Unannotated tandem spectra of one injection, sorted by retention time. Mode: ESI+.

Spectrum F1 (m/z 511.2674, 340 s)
181.052, 2 / 181.121, 3 / 210.163, 2 / 223.103, 1 / 245.191, 1 / 341.233, 2 / 345.013, 1 / 369.277, 1 / 371.276, 100 / 372.280, 23 / 373.280, 2 / 375.848, 1 / 393.300, 2 / 451.233, 23 / 452.235, 10 / 453.228, 2 / 457.371, 1 / 467.208, 4 / 473.216, 3 / 475.305, 1 / 495.395, 1 / 509.320, 1

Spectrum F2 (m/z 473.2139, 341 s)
119.084, 3 / 133.088, 1 / 149.128, 3 / 173.135, 2 / 177.108, 1 / 183.110, 2 / 189.090, 2 / 193.074, 1 / 239.146, 2 / 240.147, 2 / 291.194, 1 / 309.223, 2 / 347.295, 2 / 353.262, 5 / 369.263, 2 / 383.262, 2 / 393.262, 2 / 393.323, 20 / 394.325, 4 / 411.202, 2 / 429.165, 1 / 473.213, 100

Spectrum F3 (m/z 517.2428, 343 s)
133.081, 1 / 145.103, 1 / 184.067, 1 / 198.994, 1 / 204.069, 2 / 239.085, 1 / 239.148, 1 / 243.131, 1 / 243.175, 1 / 260.133, 1 / 283.175, 2 / 347.159, 1 / 369.269, 1 / 397.244, 1 / 397.302, 1 / 401.225, 1 / 413.288, 1 / 437.284, 2 / 481.270, 1 / 514.329, 1 / 515.311, 2 / 517.241, 100

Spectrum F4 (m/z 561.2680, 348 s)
85.098, 1 / 133.087, 3 / 153.046, 1 / 177.113, 2 / 239.086, 2 / 243.120, 1 / 243.237, 1 / 283.114, 1 / 287.142, 1 / 287.254, 1 / 294.166, 1 / 327.201, 4 / 369.251, 1 / 437.281, 1 / 441.323, 6 / 442.319, 2 / 457.315, 2 / 481.306, 3 / 481.375, 15 / 482.313, 1 / 482.380, 3 / 561.267, 100

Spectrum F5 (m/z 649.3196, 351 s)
133.085, 1 / 239.084, 1 / 485.349, 1 / 529.370, 12 / 530.373, 3 / 545.355, 1 / 547.384, 1 / 548.383, 1 / 549.389, 1 / 569.367, 1 / 569.426, 5 / 570.429, 2 / 571.429, 1 / 649.318, 100

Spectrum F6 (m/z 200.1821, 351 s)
95.084, 82 / 128.108, 99 / 156.137, 100 / 168.145, 85 / 170.154, 69 / 173.044, 71 / 181.156, 89

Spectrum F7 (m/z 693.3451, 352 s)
89.060, 2 / 127.073, 1 / 127.108, 1 / 133.084, 2 / 177.110, 2 / 239.088, 2 / 243.231, 1 / 287.263, 2 / 332.286, 1 / 399.176, 2 / 405.181, 1 / 458.314, 1 / 459.271, 4 / 569.434, 1 / 573.393, 12 / 574.397, 3 / 592.403, 2 / 593.412, 2 / 613.448, 18 / 614.450, 5 / 615.453, 3 / 693.345, 100

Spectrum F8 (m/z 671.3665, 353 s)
140.105, 4 / 187.147, 5 / 203.149, 4 / 215.122, 3 / 281.135, 4 / 294.078, 4 / 297.235, 4 / 299.228, 4 / 307.168, 5 / 333.202, 4 / 381.165, 4 / 393.170, 5 / 399.181, 9 / 414.254, 4 / 485.344, 5 / 586.445, 4 / 587.385, 6 / 591.408, 100 / 592.363, 5 / 592.413, 32 / 593.415, 10 / 669.396, 5

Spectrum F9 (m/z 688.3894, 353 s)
99.048, 8 / 165.086, 7 / 180.078, 6 / 201.125, 7 / 245.114, 6 / 275.141, 8 / 277.185, 8 / 307.172, 6 / 315.201, 6 / 343.269, 8 / 347.228, 7 / 375.231, 8 / 381.171, 19 / 451.300, 6 / 461.281, 6 / 499.292, 8 / 591.402, 100 / 592.419, 42 / 606.416, 7 / 633.378, 7 / 637.445, 6 / 652.424, 7

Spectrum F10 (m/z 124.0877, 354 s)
123.933, 3 / 124.037, 16 / 124.085, 100

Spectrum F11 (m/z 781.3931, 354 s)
127.112, 17 / 175.095, 12 / 178.091, 17 / 190.161, 10 / 208.923, 13 / 244.931, 18 / 316.190, 11 / 319.222, 11 / 341.262, 17 / 342.260, 17 / 354.189, 12 / 409.222, 11 / 443.199, 100 / 444.209, 24 / 445.196, 22 / 446.192, 14 / 693.984, 32 / 699.413, 16 / 703.538, 13 / 736.051, 12 / 779.094, 12 / 781.401, 74

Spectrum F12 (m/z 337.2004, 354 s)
95.082, 22 / 143.102, 20 / 153.051, 5 / 177.041, 20 / 179.033, 22 / 193.200, 27 / 195.119, 26 / 211.204, 100 / 213.837, 14 / 236.089, 22 / 275.231, 5 / 289.173, 12 / 303.193, 26 / 309.187, 16 / 319.259, 23 / 320.271, 33

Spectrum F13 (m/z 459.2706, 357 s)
89.058, 43 / 124.088, 22 / 135.118, 7 / 165.063, 15 / 178.887, 6 / 202.146, 10 / 211.112, 14 / 236.149, 14 / 240.162, 7 / 246.137, 13 / 319.285, 100 / 320.278, 29 / 323.150, 20 / 363.316, 55 / 364.234, 8 / 369.161, 13 / 373.158, 10 / 380.334, 32 / 383.366, 8 / 394.167, 11 / 426.355, 14 / 443.258, 8

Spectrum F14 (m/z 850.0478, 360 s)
236.962, 3 / 245.933, 3 / 248.909, 2 / 256.964, 2 / 258.965, 2 / 299.925, 4 / 318.951, 2 / 359.949, 3 / 383.035, 2 / 385.295, 2 / 420.990, 1 / 431.949, 2 / 465.255, 3 / 523.952, 3 / 543.961, 4 / 563.982, 6 / 675.985, 12 / 695.985, 3 / 808.003, 100 / 809.002, 12 / 809.995, 2 / 850.049, 28

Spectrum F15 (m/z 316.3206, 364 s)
97.100, 22 / 125.129, 28 / 131.063, 13 / 149.060, 58 / 150.063, 26 / 177.124, 30 / 215.173, 29 / 227.203, 37 / 231.159, 22 / 235.206, 12 / 239.234, 37 / 245.214, 41 / 256.234, 29 / 268.301, 46 / 271.219, 29 / 275.176, 22 / 297.277, 14 / 298.314, 100 / 299.258, 23 / 299.313, 66 / 314.234, 21

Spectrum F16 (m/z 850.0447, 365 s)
155.984, 3 / 219.217, 4 / 228.910, 4 / 232.933, 3 / 255.231, 14 / 266.008, 3 / 272.260, 4 / 299.937, 5 / 319.937, 4 / 359.941, 4 / 411.946, 5 / 431.950, 4 / 531.258, 9 / 543.968, 4 / 563.971, 9 / 577.129, 4 / 675.977, 11 / 693.993, 3 / 696.029, 3 / 808.002, 100 / 808.999, 15 / 850.046, 37

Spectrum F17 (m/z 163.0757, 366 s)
105.033, 21 / 163.076, 100

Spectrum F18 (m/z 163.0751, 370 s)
105.035, 44 / 163.074, 100

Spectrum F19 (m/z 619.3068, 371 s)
91.066, 1 / 115.079, 2 / 133.084, 2 / 239.088, 2 / 251.113, 2 / 257.251, 4 / 269.049, 1 / 283.168, 2 / 287.136, 1 / 298.199, 2 / 317.102, 1 / 331.165, 1 / 349.180, 4 / 349.231, 3 / 365.145, 3 / 395.968, 1 / 499.357, 8 / 500.366, 4 / 539.352, 1 / 539.417, 8 / 540.417, 3 / 619.308, 100

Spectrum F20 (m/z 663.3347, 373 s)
95.087, 2 / 127.152, 1 / 133.079, 2 / 207.180, 1 / 257.251, 2 / 265.106, 1 / 279.226, 1 / 281.245, 3 / 287.140, 1 / 312.261, 2 / 315.187, 1 / 323.217, 2 / 349.245, 1 / 365.129, 3 / 441.266, 1 / 543.388, 6 / 544.394, 3 / 564.409, 2 / 583.440, 21 / 584.449, 5 / 661.458, 2 / 663.339, 100

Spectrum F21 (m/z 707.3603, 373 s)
117.099, 2 / 137.055, 1 / 177.109, 3 / 184.072, 2 / 187.147, 1 / 252.166, 1 / 257.079, 2 / 340.251, 1 / 363.249, 2 / 365.148, 2 / 383.174, 2 / 413.197, 2 / 443.261, 1 / 587.426, 7 / 588.415, 3 / 589.429, 1 / 607.428, 4 / 627.468, 5 / 628.478, 2 / 629.475, 2 / 705.446, 2 / 707.363, 100

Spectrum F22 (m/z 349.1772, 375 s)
111.080, 17 / 112.085, 13 / 133.080, 14 / 141.161, 10 / 167.171, 14 / 206.197, 15 / 213.086, 6 / 231.212, 12 / 277.223, 5 / 285.180, 11 / 289.143, 7 / 301.218, 4 / 306.215, 28 / 307.206, 12 / 315.193, 9 / 324.225, 12 / 331.233, 15 / 333.280, 15 / 347.169, 9 / 347.241, 9 / 349.177, 100

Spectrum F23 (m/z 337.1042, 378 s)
139.107, 9 / 151.110, 13 / 155.066, 10 / 165.089, 9 / 165.166, 11 / 211.168, 7 / 236.134, 7 / 255.108, 8 / 261.224, 10 / 283.145, 7 / 291.125, 11 / 295.164, 9 / 314.142, 3 / 315.137, 5 / 335.123, 4 / 335.212, 14 / 335.236, 7 / 337.105, 100

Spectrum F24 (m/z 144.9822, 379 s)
103.955, 31 / 104.954, 22 / 121.967, 100 / 144.980, 88

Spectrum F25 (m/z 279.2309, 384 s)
117.073, 5 / 133.097, 6 / 137.096, 14 / 147.112, 33 / 149.026, 16 / 159.123, 12 / 173.129, 15 / 181.123, 14 / 199.161, 16 / 219.214, 18 / 221.220, 9 / 261.226, 16 / 279.235, 100

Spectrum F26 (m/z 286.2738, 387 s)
95.079, 15 / 109.103, 17 / 119.083, 11 / 123.109, 3 / 125.126, 8 / 136.115, 8 / 191.176, 10 / 197.096, 5 / 209.183, 8 / 217.198, 4 / 227.203, 32 / 229.213, 7 / 241.238, 9 / 245.220, 7 / 249.190, 7 / 249.223, 19 / 267.235, 9 / 268.258, 8 / 268.280, 9 / 269.256, 16 / 280.710, 3 / 286.277, 100

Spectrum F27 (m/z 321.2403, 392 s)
121.103, 3 / 165.067, 4 / 177.092, 4 / 211.202, 2 / 231.164, 4 / 231.208, 3 / 243.237, 3 / 259.201, 4 / 275.207, 3 / 277.222, 3 / 279.130, 4 / 281.252, 2 / 285.169, 7 / 285.238, 20 / 286.177, 2 / 290.217, 5 / 303.252, 8 / 304.263, 3 / 305.183, 3 / 305.243, 4 / 319.224, 37 / 321.238, 100

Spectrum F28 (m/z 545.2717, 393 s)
95.085, 3 / 121.099, 2 / 133.078, 3 / 163.147, 3 / 171.101, 2 / 173.095, 4 / 187.147, 4 / 207.123, 2 / 209.111, 2 / 239.093, 4 / 239.148, 3 / 257.065, 3 / 279.184, 2 / 283.172, 6 / 329.203, 3 / 346.243, 4 / 437.304, 2 / 465.372, 27 / 466.365, 4 / 542.298, 3 / 543.319, 3 / 545.270, 100

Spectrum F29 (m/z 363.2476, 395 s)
125.063, 9 / 195.116, 8 / 229.999, 4 / 233.096, 8 / 247.163, 5 / 247.201, 5 / 249.136, 5 / 251.126, 5 / 264.164, 6 / 270.223, 3 / 299.132, 5 / 317.187, 4 / 329.099, 2 / 347.250, 5 / 361.227, 12 / 363.245, 100

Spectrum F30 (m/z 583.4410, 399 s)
89.059, 21 / 91.065, 12 / 107.067, 9 / 113.131, 9 / 127.145, 11 / 133.084, 24 / 177.112, 30 / 193.154, 9 / 221.136, 21 / 241.231, 10 / 249.162, 9 / 257.248, 25 / 258.248, 10 / 287.200, 12 / 301.267, 34 / 302.269, 16 / 371.246, 9 / 378.211, 10 / 415.252, 31 / 459.277, 9 / 549.370, 11 / 583.434, 100

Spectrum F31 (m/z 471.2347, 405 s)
101.059, 2 / 119.084, 1 / 133.087, 1 / 187.144, 1 / 195.120, 11 / 196.121, 3 / 198.227, 1 / 205.194, 1 / 219.115, 1 / 275.074, 1 / 296.239, 1 / 329.203, 1 / 347.256, 1 / 391.269, 2 / 391.301, 1 / 391.338, 4 / 392.287, 1 / 392.340, 3 / 468.357, 1 / 469.340, 2 / 469.381, 1 / 471.232, 100

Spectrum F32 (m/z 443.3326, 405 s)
79.053, 9 / 133.089, 7 / 151.096, 19 / 156.985, 7 / 175.144, 5 / 197.228, 5 / 201.146, 5 / 209.122, 5 / 219.177, 5 / 227.132, 6 / 255.157, 5 / 283.261, 7 / 315.093, 6 / 340.324, 5 / 347.315, 100 / 348.320, 18 / 364.328, 12 / 366.357, 6 / 373.188, 5 / 428.329, 5 / 441.217, 8 / 443.338, 77

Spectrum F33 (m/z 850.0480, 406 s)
199.131, 3 / 236.957, 7 / 291.214, 5 / 297.961, 4 / 344.934, 4 / 347.319, 5 / 369.291, 6 / 370.296, 4 / 413.317, 3 / 450.272, 6 / 462.012, 3 / 471.243, 20 / 473.234, 6 / 487.218, 3 / 491.210, 4 / 541.379, 3 / 563.968, 4 / 675.975, 8 / 695.987, 4 / 808.001, 100 / 808.999, 25 / 850.042, 29

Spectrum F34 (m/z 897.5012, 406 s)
181.083, 3 / 244.184, 2 / 303.214, 2 / 339.235, 2 / 341.229, 2 / 369.294, 47 / 370.300, 18 / 372.303, 2 / 391.239, 2 / 391.290, 2 / 446.361, 2 / 449.254, 11 / 450.254, 9 / 471.235, 100 / 472.238, 27 / 473.235, 9 / 487.201, 2 / 515.261, 2 / 817.550, 27 / 818.540, 20 / 819.547, 6 / 897.502, 2

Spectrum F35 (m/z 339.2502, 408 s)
95.084, 8 / 123.078, 4 / 152.102, 4 / 153.121, 4 / 161.136, 4 / 168.106, 4 / 222.187, 4 / 225.041, 3 / 253.127, 3 / 257.180, 4 / 263.249, 4 / 265.217, 5 / 275.205, 4 / 279.279, 3 / 280.253, 4 / 293.211, 31 / 295.228, 9 / 298.285, 3 / 319.218, 5 / 319.263, 3 / 337.102, 8 / 339.247, 100

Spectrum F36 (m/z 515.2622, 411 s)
124.992, 2 / 133.085, 4 / 150.100, 1 / 164.131, 1 / 167.111, 1 / 197.230, 2 / 203.143, 2 / 213.043, 1 / 239.143, 4 / 275.205, 1 / 313.299, 2 / 329.313, 1 / 391.268, 2 / 395.314, 2 / 431.311, 1 / 435.366, 20 / 436.366, 5 / 437.372, 2 / 453.350, 3 / 496.337, 1 / 513.359, 6 / 515.262, 100

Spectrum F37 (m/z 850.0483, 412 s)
189.060, 5 / 207.145, 4 / 247.932, 4 / 267.008, 4 / 297.930, 5 / 319.916, 3 / 339.910, 4 / 373.141, 3 / 413.326, 7 / 515.255, 11 / 515.288, 8 / 523.942, 6 / 559.286, 9 / 560.287, 8 / 563.963, 5 / 655.981, 5 / 675.981, 15 / 695.986, 6 / 791.001, 3 / 808.000, 100 / 809.003, 17 / 850.045, 28

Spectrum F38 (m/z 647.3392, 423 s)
89.061, 4 / 133.089, 3 / 141.162, 2 / 221.074, 1 / 221.140, 2 / 239.087, 1 / 279.159, 1 / 309.119, 1 / 329.318, 2 / 337.112, 1 / 339.281, 2 / 371.229, 3 / 386.098, 1 / 439.348, 2 / 527.393, 6 / 528.379, 2 / 528.403, 3 / 567.446, 26 / 568.449, 6 / 569.464, 3 / 645.471, 1 / 647.341, 100

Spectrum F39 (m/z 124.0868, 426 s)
106.071, 8 / 124.086, 100

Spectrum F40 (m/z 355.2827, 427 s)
75.027, 11 / 91.048, 7 / 117.076, 9 / 127.068, 9 / 149.131, 7 / 157.127, 10 / 165.128, 7 / 179.177, 12 / 189.178, 8 / 231.137, 12 / 245.227, 20 / 261.228, 7 / 263.233, 19 / 297.276, 9 / 307.261, 7 / 313.282, 7 / 331.304, 19 / 332.296, 8 / 337.270, 10 / 338.336, 41 / 353.267, 100 / 355.278, 65

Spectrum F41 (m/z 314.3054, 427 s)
91.059, 9 / 95.079, 4 / 123.115, 4 / 125.097, 6 / 125.134, 9 / 149.064, 4 / 151.147, 4 / 153.161, 4 / 162.204, 5 / 183.137, 8 / 219.205, 4 / 239.240, 7 / 245.221, 4 / 249.219, 4 / 263.257, 5 / 272.267, 4 / 275.254, 7 / 295.188, 4 / 295.255, 4 / 296.300, 8 / 312.267, 4 / 314.309, 100

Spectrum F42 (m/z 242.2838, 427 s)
123.121, 11 / 145.116, 10 / 201.204, 6 / 242.281, 100

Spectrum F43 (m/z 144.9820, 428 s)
103.955, 17 / 121.965, 90 / 123.077, 1 / 131.961, 9 / 144.981, 100

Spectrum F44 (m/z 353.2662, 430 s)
98.988, 42 / 107.051, 48 / 107.082, 23 / 121.101, 30 / 147.116, 52 / 151.071, 50 / 189.007, 60 / 213.180, 54 / 217.035, 46 / 221.118, 36 / 225.071, 41 / 263.284, 13 / 303.234, 38 / 309.145, 26 / 311.150, 27 / 331.309, 100 / 351.198, 30 / 351.285, 23

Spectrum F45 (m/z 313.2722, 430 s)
106.076, 20 / 109.100, 13 / 123.114, 41 / 135.113, 19 / 157.085, 24 / 179.184, 12 / 182.125, 15 / 185.006, 17 / 185.155, 14 / 193.161, 16 / 205.115, 13 / 219.098, 20 / 225.090, 12 / 237.109, 17 / 251.206, 14 / 263.231, 27 / 265.217, 17 / 266.221, 13 / 279.233, 24 / 293.179, 20 / 311.227, 24 / 313.276, 100

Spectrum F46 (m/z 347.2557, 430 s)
109.105, 10 / 233.182, 7 / 239.124, 7 / 239.236, 5 / 258.239, 5 / 298.281, 8 / 302.208, 8 / 311.250, 7 / 331.242, 5 / 345.234, 50 / 347.251, 100

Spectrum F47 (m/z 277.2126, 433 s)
135.113, 7 / 138.054, 11 / 149.019, 10 / 153.093, 6 / 159.111, 7 / 163.109, 7 / 166.084, 9 / 167.089, 8 / 167.138, 8 / 181.117, 8 / 219.207, 6 / 243.225, 12 / 261.230, 13 / 277.211, 100

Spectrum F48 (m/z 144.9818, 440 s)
103.953, 6 / 121.967, 100 / 131.957, 15 / 144.980, 86

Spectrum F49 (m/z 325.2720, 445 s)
83.089, 3 / 95.088, 2 / 97.106, 2 / 135.122, 3 / 137.138, 3 / 161.130, 2 / 165.165, 2 / 177.162, 1 / 195.099, 3 / 219.206, 3 / 237.218, 4 / 243.206, 2 / 244.223, 2 / 245.221, 3 / 261.221, 3 / 265.249, 2 / 271.166, 2 / 279.229, 9 / 292.226, 2 / 307.268, 2 / 309.278, 2 / 325.269, 100

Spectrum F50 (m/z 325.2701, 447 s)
97.064, 9 / 111.081, 3 / 111.119, 5 / 119.084, 3 / 137.129, 5 / 161.128, 4 / 171.133, 2 / 175.150, 2 / 181.158, 4 / 199.169, 4 / 207.170, 3 / 237.218, 6 / 243.209, 3 / 245.220, 6 / 262.225, 2 / 279.235, 10 / 282.245, 3 / 308.271, 5 / 309.266, 3 / 323.192, 3 / 323.252, 8 / 325.270, 100

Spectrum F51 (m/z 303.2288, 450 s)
152.033, 23 / 165.127, 13 / 190.199, 5 / 211.206, 16 / 231.173, 19 / 243.195, 8 / 303.226, 100

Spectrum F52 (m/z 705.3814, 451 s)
287.150, 1 / 309.124, 1 / 361.269, 1 / 585.433, 9 / 586.437, 4 / 625.420, 1 / 625.491, 2 / 626.489, 1 / 705.382, 100

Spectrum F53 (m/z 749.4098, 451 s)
239.090, 1 / 367.279, 1 / 405.293, 1 / 629.457, 9 / 630.461, 3 / 631.467, 1 / 647.460, 1 / 648.469, 1 / 649.481, 1 / 669.506, 2 / 749.406, 100

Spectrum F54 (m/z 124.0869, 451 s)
105.951, 2 / 124.087, 100

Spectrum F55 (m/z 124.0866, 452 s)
123.081, 3 / 123.967, 20 / 124.035, 6 / 124.087, 100

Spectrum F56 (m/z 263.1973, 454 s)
179.081, 17 / 207.079, 15 / 209.106, 6 / 244.126, 11 / 263.195, 100

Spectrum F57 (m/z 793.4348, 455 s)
133.089, 1 / 293.215, 1 / 327.131, 1 / 347.262, 1 / 372.268, 1 / 391.279, 1 / 449.319, 1 / 455.256, 1 / 467.347, 1 / 493.337, 1 / 521.350, 1 / 629.473, 1 / 673.490, 8 / 674.483, 2 / 691.486, 1 / 692.502, 1 / 693.492, 1 / 705.448, 1 / 713.536, 2 / 714.558, 1 / 715.540, 1 / 793.435, 100

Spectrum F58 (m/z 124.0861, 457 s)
123.086, 11 / 123.114, 4 / 123.962, 13 / 124.086, 100

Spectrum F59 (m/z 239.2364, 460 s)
81.069, 10 / 85.067, 13 / 85.102, 45 / 95.085, 100 / 96.089, 10 / 97.104, 27 / 98.102, 13 / 109.102, 81 / 123.117, 51 / 124.972, 7 / 125.132, 17 / 127.150, 15 / 137.131, 34 / 139.108, 9 / 151.149, 25 / 165.084, 8 / 169.199, 8 / 209.193, 9 / 217.057, 5 / 221.151, 5 / 221.225, 26 / 239.233, 61

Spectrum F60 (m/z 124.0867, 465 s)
123.094, 4 / 123.964, 23 / 124.087, 100

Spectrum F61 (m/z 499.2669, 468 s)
97.092, 50 / 139.066, 44 / 151.074, 55 / 151.108, 38 / 169.120, 31 / 192.096, 39 / 209.137, 35 / 210.161, 29 / 227.188, 60 / 233.163, 46 / 245.197, 31 / 283.254, 31 / 321.247, 37 / 331.220, 100 / 345.246, 36 / 399.289, 30 / 413.322, 29 / 424.366, 39 / 441.237, 60 / 496.432, 31 / 497.314, 31 / 497.378, 96

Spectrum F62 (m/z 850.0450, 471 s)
179.146, 6 / 191.135, 6 / 208.966, 6 / 265.150, 7 / 317.146, 6 / 318.938, 6 / 355.294, 6 / 405.301, 9 / 411.944, 7 / 449.323, 6 / 451.953, 7 / 491.331, 6 / 493.349, 6 / 522.317, 6 / 528.212, 6 / 561.973, 6 / 655.980, 6 / 675.982, 10 / 749.510, 6 / 807.993, 100 / 808.999, 21 / 850.051, 62

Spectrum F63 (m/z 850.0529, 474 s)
237.944, 8 / 275.168, 7 / 319.932, 8 / 320.931, 8 / 322.922, 8 / 333.182, 7 / 359.938, 10 / 377.313, 9 / 417.330, 8 / 451.962, 7 / 529.359, 8 / 545.271, 7 / 563.979, 7 / 598.261, 7 / 649.441, 7 / 675.825, 9 / 675.981, 16 / 808.001, 100 / 809.029, 14 / 815.372, 10 / 847.508, 9 / 850.041, 31

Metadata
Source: Homo sapiens
Mass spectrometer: maXis
Preparation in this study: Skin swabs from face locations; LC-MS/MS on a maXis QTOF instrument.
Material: facial skin swab
Time: day 1, 24 hours after first use
Treatment: Colgate facial cleanser
Title: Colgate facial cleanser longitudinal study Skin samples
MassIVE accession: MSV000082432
